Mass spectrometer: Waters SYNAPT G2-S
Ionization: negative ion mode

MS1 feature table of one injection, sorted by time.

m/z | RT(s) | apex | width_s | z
184.877 | 38 | 2.3e3 | 3 | -
268.801 | 39 | 2.3e3 | 3 | -
245.043 | 40 | 4.9e3 | 6 | -
144.870 | 40 | 3.0e3 | 5 | -
179.842 | 40 | 1.1e3 | 4 | -
148.864 | 40 | 9.8e2 | 5 | -
201.802 | 41 | 3.7e3 | 5 | -
193.816 | 41 | 1.6e3 | 5 | -
164.837 | 43 | 7.4e3 | 6 | -
197.013 | 43 | 5.1e3 | 3 | -
139.007 | 43 | 3.9e3 | 3 | -
167.013 | 43 | 3.6e3 | 4 | -
300.039 | 43 | 3.4e3 | 3 | -
182.013 | 43 | 2.3e3 | 3 | -
170.998 | 43 | 1.9e3 | 3 | -
80.965 | 44 | 9.6e3 | 7 | -
376.101 | 44 | 8.3e3 | 5 | -
392.104 | 44 | 7.1e3 | 5 | -
211.028 | 44 | 6.9e3 | 5 | -
286.059 | 44 | 6.2e3 | 6 | -
226.039 | 44 | 6.2e3 | 6 | -
217.030 | 44 | 5.3e3 | 6 | -
349.072 | 44 | 5.3e3 | 5 | -
451.123 | 44 | 5.2e3 | 6 | -
597.097 | 44 | 5.1e3 | 7 | -
580.163 | 44 | 5.1e3 | 5 | -
407.096 | 44 | 4.9e3 | 6 | -
263.076 | 44 | 4.4e3 | 7 | -
214.049 | 44 | 3.9e3 | 5 | -
79.957 | 44 | 3.7e3 | 5 | -
333.131 | 44 | 3.3e3 | 7 | -
194.013 | 44 | 2.1e3 | 6 | -
124.992 | 46 | 8.4e3 | 5 | -
665.213 | 46 | 8.2e3 | 6 | 1
164.039 | 46 | 7.0e3 | 6 | -
549.166 | 46 | 6.7e3 | 6 | -
632.204 | 46 | 5.8e3 | 4 | -
251.077 | 46 | 5.8e3 | 6 | -
191.056 | 46 | 5.6e3 | 6 | -
355.124 | 46 | 5.5e3 | 8 | -
101.025 | 46 | 4.4e3 | 7 | -
119.035 | 46 | 4.3e3 | 7 | -
149.046 | 46 | 4.2e3 | 5 | -
281.087 | 46 | 3.9e3 | 5 | -
113.025 | 46 | 3.9e3 | 6 | -
317.100 | 46 | 3.8e3 | 7 | -
311.097 | 46 | 3.8e3 | 6 | -
143.035 | 46 | 3.5e3 | 7 | -
305.089 | 46 | 3.4e3 | 6 | -
210.044 | 46 | 3.2e3 | 6 | -
206.013 | 46 | 3.1e3 | 5 | -
415.144 | 46 | 2.9e3 | 5 | -
517.176 | 46 | 2.6e3 | 6 | -
349.092 | 46 | 2.6e3 | 6 | -
87.009 | 46 | 2.6e3 | 6 | -
377.113 | 46 | 2.4e3 | 5 | -
170.046 | 46 | 2.4e3 | 7 | -
401.130 | 46 | 2.1e3 | 7 | -
131.035 | 46 | 2.1e3 | 7 | -
71.014 | 46 | 2.0e3 | 7 | -
347.098 | 46 | 1.7e3 | 8 | -
125.025 | 46 | 1.4e3 | 7 | -
85.030 | 46 | 1.2e3 | 7 | -
323.098 | 47 | 9.0e3 | 5 | -
303.090 | 47 | 8.7e3 | 3 | -
191.002 | 47 | 8.5e3 | 4 | -
489.145 | 47 | 8.1e3 | 4 | -
361.093 | 47 | 7.8e3 | 5 | -
200.057 | 47 | 7.8e3 | 5 | -
184.061 | 47 | 7.3e3 | 11 | -
182.046 | 47 | 7.1e3 | 6 | -
229.072 | 47 | 6.7e3 | 3 | -
271.082 | 47 | 6.6e3 | 3 | -
283.068 | 47 | 6.5e3 | 7 | -
272.060 | 47 | 6.0e3 | 3 | -
257.066 | 47 | 5.9e3 | 5 | -
273.061 | 47 | 5.8e3 | 5 | -
285.058 | 47 | 5.5e3 | 3 | -
459.137 | 47 | 5.3e3 | 5 | -
138.056 | 47 | 5.2e3 | 6 | -
232.029 | 47 | 5.2e3 | 5 | -
404.104 | 47 | 5.1e3 | 6 | -
509.128 | 47 | 5.0e3 | 5 | -
272.078 | 47 | 4.9e3 | 5 | -
257.114 | 47 | 4.9e3 | 3 | -
359.075 | 47 | 4.9e3 | 5 | -
245.065 | 47 | 4.8e3 | 3 | -
167.036 | 47 | 4.5e3 | 3 | -
485.150 | 47 | 4.3e3 | 5 | -
269.067 | 47 | 4.2e3 | 4 | -
206.049 | 47 | 4.1e3 | 3 | -
405.113 | 47 | 4.1e3 | 5 | -
225.043 | 47 | 4.1e3 | 5 | -
304.103 | 47 | 4.0e3 | 7 | -
329.088 | 47 | 3.9e3 | 5 | -
186.077 | 47 | 3.7e3 | 4 | -
221.066 | 47 | 3.7e3 | 7 | -
202.072 | 47 | 3.7e3 | 5 | -
325.094 | 47 | 3.6e3 | 3 | -
236.059 | 47 | 3.5e3 | 5 | -
